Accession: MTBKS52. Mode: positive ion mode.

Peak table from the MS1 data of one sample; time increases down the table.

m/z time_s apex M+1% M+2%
563.535 956 4.6e1 - -
642.593 956 4.5e1 - -
397.289 956 3.7e1 - -
573.517 956 2.4e1 - -
668.621 956 2.3e1 - -
472.479 956 1.9e1 - -
644.603 957 6.0e1 - -
600.548 957 5.7e1 - -
569.576 957 4.3e1 - -
589.545 957 3.6e1 - -
485.336 957 2.7e1 - -
530.479 957 2.4e1 - -
571.517 957 1.4e1 - -
284.907 957 1.3e1 - -
635.628 957 4.4e1 - -
532.485 957 4.2e1 - -
542.565 957 3.9e1 - -
494.821 957 2.5e1 - -
138.973 957 2.4e1 - -
661.631 957 2.3e1 - -
478.437 957 2.2e1 - -
486.508 957 2.1e1 - -
105.953 957 1.1e1 - -
581.584 958 6.3e1 - -
579.575 958 5.8e1 - -
660.637 958 5.2e1 - -
441.330 958 4.6e1 - -
541.555 958 4.1e1 - -
584.619 958 3.0e1 - -
511.505 958 3.0e1 - -
304.891 958 2.6e1 - -
696.639 958 2.0e1 - -
813.488 958 1.1e1 - -
595.603 958 5.0e1 - -
572.522 958 4.4e1 - -
484.486 958 3.2e1 - -
643.604 958 2.2e1 - -
137.965 958 1.4e1 - -
526.529 959 6.7e1 - -
498.506 959 5.1e1 - -
525.523 959 4.3e1 - -
241.887 959 3.5e1 - -
629.588 959 2.9e1 - -
516.445 959 1.7e1 - -
492.446 959 3.4e1 - -
513.524 959 2.4e1 - -
339.280 959 2.1e1 - -
483.478 959 1.8e1 - -
306.890 959 1.2e1 - -
685.637 960 1.9e1 - -
635.636 960 4.8e1 - -
617.587 960 3.9e1 - -
670.627 960 3.7e1 - -
653.672 960 2.7e1 - -
470.475 960 2.6e1 - -
508.486 961 5.8e1 - -
672.640 961 4.2e1 - -
603.568 961 3.8e1 - -
523.507 961 3.7e1 - -
613.574 961 1.9e1 - -
570.592 961 3.5e1 - -
527.538 961 2.8e1 - -
679.670 961 2.7e1 - -
453.781 961 2.5e1 - -
304.900 961 2.4e1 - -
659.621 961 2.4e1 - -
466.431 961 2.1e1 - -
485.360 961 1.8e1 - -
610.627 962 5.2e1 - -
600.552 962 4.5e1 - -
480.453 962 2.8e1 - -
646.623 963 6.6e1 - -
605.586 963 5.1e1 - -
656.627 963 3.8e1 - -
678.684 963 3.3e1 - -
661.648 963 3.0e1 - -
100.010 963 2.4e1 - -
101.506 963 2.0e1 - -
587.542 963 2.0e1 - -
136.018 963 1.5e1 - -
105.953 963 1.4e1 - -
575.406 963 1.1e1 - -
630.596 963 6.0e1 - -
546.502 963 4.4e1 - -
575.544 963 3.2e1 - -
601.545 963 2.3e1 - -
650.654 964 6.5e1 - -
676.669 964 4.8e1 - -
633.612 964 4.6e1 - -
537.527 964 4.1e1 - -
688.670 964 4.0e1 - -
494.469 964 3.6e1 - -
558.502 964 3.3e1 - -
611.626 964 2.8e1 - -
628.585 964 5.3e1 - -
567.572 964 5.2e1 - -
186.980 964 4.5e1 - -
679.688 964 2.6e1 - -
482.463 965 4.6e1 - -
338.337 965 4.4e1 - -
649.647 965 3.7e1 - -
113.015 965 3.0e1 - -
142.959 965 2.2e1 - -
495.479 965 2.0e1 - -
586.536 966 4.9e1 - -
621.607 966 4.6e1 - -
623.631 966 4.3e1 - -
528.542 966 3.1e1 - -
103.956 966 3.0e1 - -
407.325 966 2.6e1 - -
499.507 966 1.5e1 - -
114.016 966 1.1e1 - -
607.599 966 5.5e1 - -
496.484 966 5.2e1 42 -
652.663 966 4.6e1 - -
619.597 966 4.4e1 - -
537.518 966 3.8e1 - -
690.686 966 3.4e1 - -
663.672 966 3.4e1 - -
484.489 966 3.2e1 - -
514.518 966 2.3e1 - -
673.646 966 2.3e1 - -
313.236 966 1.9e1 - -
532.486 967 4.7e1 - -
241.882 967 3.3e1 - -
100.014 967 2.4e1 - -
559.504 967 2.4e1 - -
519.460 967 1.6e1 - -
183.978 967 1.4e1 - -
147.929 967 1.2e1 - -
146.982 967 6.5e1 - -
660.644 967 5.7e1 - -
700.671 967 2.9e1 48 -
504.453 967 2.0e1 - -
327.252 967 1.4e1 - -
563.529 968 4.4e1 - -
586.526 968 3.0e1 - -
691.693 968 1.9e1 - -
468.451 968 1.6e1 - -
217.105 968 1.1e1 - -
628.576 968 4.9e1 - -
539.534 968 3.9e1 - -
572.522 968 3.9e1 - -
617.579 968 3.9e1 - -
523.503 968 3.3e1 - -
677.672 968 2.7e1 - -
355.287 968 2.7e1 - -
304.894 968 2.6e1 - -
521.490 968 2.6e1 - -
684.635 968 2.1e1 - -
667.684 968 1.9e1 - -
696.625 968 1.7e1 - -
630.595 969 6.1e1 - -
624.636 969 5.2e1 - -
603.569 969 4.6e1 - -
520.478 969 4.3e1 - -
672.646 969 3.8e1 - -
559.514 969 2.2e1 - -
530.472 969 2.2e1 - -
734.747 969 1.7e1 - -
656.603 969 3.6e1 - -
702.680 969 3.5e1 - -
470.474 969 2.1e1 - -
472.484 969 2.0e1 - -
466.439 969 2.0e1 - -
102.092 969 1.4e1 - -
610.622 970 6.1e1 43 -
605.588 970 5.2e1 - -
631.604 970 4.1e1 - -
525.514 970 3.6e1 - -
492.445 970 2.1e1 - -
686.658 970 4.0e1 51 -
480.454 970 2.9e1 - -
615.563 970 2.7e1 - -
684.624 970 2.4e1 - -
384.354 970 1.8e1 - -
740.711 970 1.3e1 - -
644.613 971 6.0e1 51 -
560.513 971 5.7e1 - -
336.327 971 5.0e1 - -
498.501 971 4.6e1 - -
583.596 971 4.2e1 - -
362.925 971 2.0e1 - -
468.456 971 1.9e1 - -
452.407 971 1.6e1 - -
526.530 971 6.2e1 - -
648.650 971 6.1e1 - -
678.681 971 4.3e1 - -
603.558 971 3.7e1 - -
629.577 971 2.4e1 - -
598.638 971 2.4e1 - -
341.258 971 2.3e1 - -
243.883 971 2.0e1 - -
712.660 971 1.8e1 - -
129.988 971 1.7e1 - -
478.451 971 1.6e1 - -
464.415 971 1.6e1 - -
369.273 971 1.4e1 - -
136.018 971 1.4e1 - -
105.955 971 1.4e1 - -
